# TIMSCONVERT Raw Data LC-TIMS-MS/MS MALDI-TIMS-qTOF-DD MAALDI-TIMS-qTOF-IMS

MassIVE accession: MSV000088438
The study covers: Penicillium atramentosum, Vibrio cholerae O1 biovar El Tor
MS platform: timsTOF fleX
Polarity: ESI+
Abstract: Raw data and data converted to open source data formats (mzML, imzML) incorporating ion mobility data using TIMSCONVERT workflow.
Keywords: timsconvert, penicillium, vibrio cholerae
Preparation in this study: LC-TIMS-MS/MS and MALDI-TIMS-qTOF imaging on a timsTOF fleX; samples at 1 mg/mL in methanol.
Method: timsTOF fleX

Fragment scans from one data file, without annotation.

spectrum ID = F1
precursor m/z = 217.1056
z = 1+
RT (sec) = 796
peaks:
133.934=50
172.132=79
201.085=103
217.105=322
217.107=1000
217.109=440

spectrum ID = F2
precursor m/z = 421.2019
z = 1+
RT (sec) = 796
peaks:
184.984=950
227.027=1000
285.131=902
287.048=543
374.181=840
419.186=358

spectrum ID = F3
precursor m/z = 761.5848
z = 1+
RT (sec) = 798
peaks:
96.922=97
98.098=67
101.071=109
101.074=63
102.092=319
102.125=149
102.128=92
102.130=120
125.135=92
156.141=90
200.241=150
211.098=119
492.341=53
562.385=115
627.462=73
685.443=85
692.549=82
759.609=92
761.584=264
761.588=372
761.592=1000

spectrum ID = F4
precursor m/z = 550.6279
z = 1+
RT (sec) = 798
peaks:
550.424=7
550.628=722
550.631=1000
550.635=682
550.672=38
550.683=57
550.694=45

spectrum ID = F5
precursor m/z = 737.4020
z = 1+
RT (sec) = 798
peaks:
186.092=146
579.551=72
641.385=115
687.066=32
721.498=57
723.529=178
735.450=166
737.401=1000
737.405=344
737.409=226

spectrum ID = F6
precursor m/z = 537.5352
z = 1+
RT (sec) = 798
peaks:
130.159=150
281.299=452
282.283=165
283.293=225
299.312=180
300.311=112
520.529=177
535.540=35
537.535=785
537.542=1000

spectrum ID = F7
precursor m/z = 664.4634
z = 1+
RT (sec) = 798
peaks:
117.093=475
121.074=309
133.087=663
133.089=343
145.124=398
260.927=271
274.081=133
327.105=486
332.108=166
361.293=348
401.159=232
433.339=61
499.379=144
521.153=260
526.393=425
527.159=215
595.388=260
647.430=536
647.442=144
664.457=696
664.461=326
664.465=1000
664.469=751
664.473=558

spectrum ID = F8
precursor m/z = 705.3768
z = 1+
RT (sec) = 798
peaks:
388.948=47
513.315=99
579.589=13
658.255=50
660.109=80
687.427=59
703.215=32
703.378=14
705.370=517
705.379=1000
705.387=447

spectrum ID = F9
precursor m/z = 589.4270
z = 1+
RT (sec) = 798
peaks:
106.027=301
107.973=142
133.089=123
177.115=204
188.105=275
188.204=123
215.130=172
295.277=210
431.275=214
439.151=414
443.317=136
447.259=68
453.170=168
521.160=223
531.419=214
572.375=107
573.396=307
573.404=146
589.419=314
589.422=194
589.426=430
589.430=906
589.434=1000

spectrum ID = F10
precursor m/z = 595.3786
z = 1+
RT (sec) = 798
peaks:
101.063=510
139.076=269
173.121=488
217.181=241
218.184=152
245.177=183
328.272=213
391.310=133
422.252=111
425.138=64
578.471=152
579.402=244
580.411=116
593.404=127
595.376=1000

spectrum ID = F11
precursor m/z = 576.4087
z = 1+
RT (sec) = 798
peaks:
133.087=441
148.000=221
177.117=414
178.115=745
353.220=228
447.265=434
459.232=469
492.236=359
531.274=352
559.376=393
559.384=1000
559.388=214
576.405=310
576.412=772

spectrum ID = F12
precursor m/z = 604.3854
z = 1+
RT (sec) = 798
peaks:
98.034=89
121.066=612
163.072=109
163.078=289
164.083=142
177.129=931
178.132=122
207.105=454
208.114=135
225.124=127
263.160=104
263.168=823
263.175=191
264.171=119
426.233=95
436.202=101
475.220=200
475.234=173
476.268=148
477.248=104
531.299=162
532.305=93
537.172=121
604.387=1000

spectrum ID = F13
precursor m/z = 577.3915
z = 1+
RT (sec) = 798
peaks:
342.165=47
357.235=52
373.008=54
451.170=55
493.120=17
509.184=38
513.189=23
538.136=27
575.044=20
577.392=390
577.396=1000
577.399=263

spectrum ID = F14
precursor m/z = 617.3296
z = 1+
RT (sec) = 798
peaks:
549.101=38
609.335=19
609.339=140
609.350=126
610.373=102
615.290=41
617.326=247
617.334=1000
617.338=207

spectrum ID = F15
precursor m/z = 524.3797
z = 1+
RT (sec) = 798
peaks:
101.060=141
101.061=749
101.063=530
101.064=442
102.065=198
145.126=133
146.129=118
173.116=249
173.118=432
173.121=1000
173.127=224
218.186=171
245.175=314
245.177=271
289.245=153
290.243=73
318.240=151
345.235=151
433.349=70
435.239=95
441.167=146
445.442=25
455.241=93
507.296=158
508.354=173

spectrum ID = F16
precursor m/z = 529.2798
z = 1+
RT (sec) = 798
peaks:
155.078=174
156.080=208
482.007=171
529.280=1000
529.287=276

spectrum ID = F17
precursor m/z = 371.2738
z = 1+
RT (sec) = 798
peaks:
104.049=254
105.057=191
133.091=1000
135.093=88
164.105=338
164.109=247
164.989=126
165.117=154
192.114=144
193.123=128
234.021=136
303.138=91
329.174=176
331.271=171
371.274=383

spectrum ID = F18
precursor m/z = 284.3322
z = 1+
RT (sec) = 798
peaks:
115.087=78
156.084=216
186.226=281
187.230=75
239.967=43
240.236=161
265.045=46
284.331=1000

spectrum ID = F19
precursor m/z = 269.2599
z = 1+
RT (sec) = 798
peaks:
100.110=56
100.112=81
100.114=61
100.115=54
100.117=55
102.128=59
102.130=117
103.058=22
114.130=48
128.142=70
128.146=34
185.212=84
186.222=145
186.224=1000
186.226=521
187.230=109
226.245=51
226.252=68
226.257=54
227.256=35
245.955=70
269.260=75
269.263=112

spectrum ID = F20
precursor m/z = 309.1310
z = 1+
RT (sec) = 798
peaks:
128.956=63
136.079=49
248.145=43
287.024=49
309.130=279
309.133=1000
309.135=558

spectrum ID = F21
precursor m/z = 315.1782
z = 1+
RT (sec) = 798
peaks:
135.004=73
178.010=32
180.039=36
186.019=38
228.064=34
249.107=41
256.056=74
259.112=26
315.177=442
315.180=171
315.183=1000

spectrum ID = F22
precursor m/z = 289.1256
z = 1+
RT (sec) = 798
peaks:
217.107=101
289.124=167
289.126=917
289.129=1000

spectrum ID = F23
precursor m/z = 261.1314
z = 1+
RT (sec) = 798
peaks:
261.049=28
261.072=37
261.131=162
261.133=1000
261.136=411

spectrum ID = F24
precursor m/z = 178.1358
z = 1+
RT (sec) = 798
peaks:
105.046=123
106.069=104
107.074=151
108.083=224
109.080=147
121.076=134
121.078=132
121.087=132
122.085=116
131.058=103
135.093=67
135.094=101
136.099=68
136.976=26
145.090=132
159.095=142
159.099=21
162.119=115
164.044=135
178.134=604
178.136=320
178.138=1000

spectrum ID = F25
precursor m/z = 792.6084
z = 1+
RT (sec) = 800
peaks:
100.114=10
109.104=18
111.081=15
111.114=20
128.142=37
128.146=47
129.150=42
130.161=1000
131.160=33
131.165=59
132.141=16
182.051=13
186.112=17
270.314=11
401.226=12
520.381=18
548.409=13
606.486=13
633.457=14
649.466=10
707.609=10
790.630=26
792.604=53
792.612=42

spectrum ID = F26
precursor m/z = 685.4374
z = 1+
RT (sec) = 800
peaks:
95.091=225
120.084=252
685.435=1000

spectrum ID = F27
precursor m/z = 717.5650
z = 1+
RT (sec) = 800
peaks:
95.088=104
99.118=100
109.103=72
109.104=95
114.092=83
130.157=128
130.159=43
130.163=108
195.102=213
399.275=61
445.336=64
496.449=41
647.547=63
717.556=169
717.565=1000
717.569=824
717.573=314

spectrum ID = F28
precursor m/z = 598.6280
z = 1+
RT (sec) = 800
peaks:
597.839=8
598.631=1000

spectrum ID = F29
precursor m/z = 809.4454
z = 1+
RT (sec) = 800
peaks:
203.064=70
429.885=65
589.422=55
671.506=62
807.376=70
809.451=1000

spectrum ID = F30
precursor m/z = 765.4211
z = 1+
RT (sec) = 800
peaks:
107.968=53
121.073=53
255.167=30
472.269=45
541.308=51
758.486=43
763.408=22
765.422=1000
